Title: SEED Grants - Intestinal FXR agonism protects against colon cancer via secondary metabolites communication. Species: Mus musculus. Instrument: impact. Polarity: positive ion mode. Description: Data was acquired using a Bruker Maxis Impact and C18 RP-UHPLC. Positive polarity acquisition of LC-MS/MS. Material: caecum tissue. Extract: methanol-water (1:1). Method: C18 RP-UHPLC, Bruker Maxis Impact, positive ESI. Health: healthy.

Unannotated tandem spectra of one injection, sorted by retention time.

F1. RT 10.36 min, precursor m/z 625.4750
[mass=247.929, height=4; mass=330.212, height=4; mass=332.237, height=2; mass=333.950, height=2; mass=351.956, height=3; mass=393.968, height=2; mass=413.984, height=3; mass=415.977, height=3; mass=455.985, height=4; mass=475.988, height=2; mass=477.987, height=4; mass=539.999, height=13; mass=541.001, height=7; mass=558.008, height=8; mass=559.014, height=3; mass=622.023, height=100; mass=623.025, height=48; mass=625.475, height=37]

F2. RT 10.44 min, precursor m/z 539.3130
[mass=80.951, height=3; mass=82.064, height=2; mass=142.936, height=19; mass=200.924, height=3; mass=201.009, height=3; mass=211.199, height=5; mass=222.222, height=2; mass=247.242, height=3; mass=249.150, height=3; mass=252.268, height=14; mass=253.267, height=3; mass=264.266, height=100; mass=265.269, height=21; mass=266.276, height=5; mass=282.276, height=14; mass=283.279, height=4; mass=367.184, height=3; mass=502.510, height=4]

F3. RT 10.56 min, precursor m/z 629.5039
[mass=81.069, height=3; mass=167.056, height=3; mass=217.144, height=3; mass=226.056, height=3; mass=235.118, height=3; mass=261.144, height=3; mass=264.268, height=5; mass=299.070, height=3; mass=333.224, height=2; mass=338.806, height=3; mass=355.069, height=7; mass=527.401, height=3; mass=560.512, height=3; mass=626.454, height=3; mass=626.497, height=3; mass=627.491, height=100; mass=627.756, height=3; mass=629.509, height=83]

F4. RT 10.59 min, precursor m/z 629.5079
[mass=151.111, height=2; mass=175.145, height=2; mass=209.113, height=2; mass=219.135, height=3; mass=226.095, height=2; mass=264.264, height=9; mass=265.268, height=4; mass=282.281, height=3; mass=287.194, height=2; mass=334.247, height=6; mass=355.073, height=3; mass=376.124, height=2; mass=442.887, height=2; mass=571.476, height=2; mass=614.518, height=3; mass=626.466, height=5; mass=627.487, height=54; mass=629.507, height=100]

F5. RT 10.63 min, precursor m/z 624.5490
[mass=264.269, height=2; mass=415.966, height=3; mass=455.980, height=2; mass=475.990, height=3; mass=477.984, height=5; mass=540.000, height=16; mass=558.013, height=4; mass=622.024, height=100; mass=623.029, height=16]

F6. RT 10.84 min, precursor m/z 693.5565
[mass=132.001, height=2; mass=238.152, height=2; mass=353.265, height=6; mass=354.288, height=2; mass=361.155, height=2; mass=380.279, height=5; mass=382.061, height=3; mass=414.948, height=3; mass=437.331, height=2; mass=461.220, height=3; mass=555.997, height=2; mass=610.491, height=3; mass=693.556, height=100]

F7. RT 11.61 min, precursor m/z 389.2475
[mass=162.997, height=11; mass=225.983, height=6; mass=239.121, height=6; mass=255.077, height=6; mass=387.236, height=16; mass=387.281, height=6; mass=389.247, height=100]

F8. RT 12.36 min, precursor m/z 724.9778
[mass=562.027, height=4; mass=582.016, height=9; mass=602.017, height=6; mass=661.954, height=4; mass=663.944, height=5; mass=681.955, height=21; mass=682.083, height=3; mass=682.957, height=3; mass=683.957, height=26; mass=684.962, height=4; mass=685.943, height=13; mass=701.960, height=100; mass=702.960, height=11; mass=703.961, height=40; mass=704.952, height=5; mass=711.957, height=13; mass=712.971, height=4; mass=713.957, height=6]

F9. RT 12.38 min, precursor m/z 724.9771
[mass=560.992, height=3; mass=582.014, height=13; mass=602.021, height=8; mass=637.948, height=7; mass=663.942, height=4; mass=681.958, height=15; mass=682.954, height=4; mass=683.952, height=25; mass=684.951, height=4; mass=685.948, height=8; mass=701.960, height=100; mass=702.961, height=19; mass=703.958, height=38; mass=704.950, height=4; mass=711.959, height=16; mass=712.957, height=3; mass=713.956, height=11; mass=724.985, height=5]
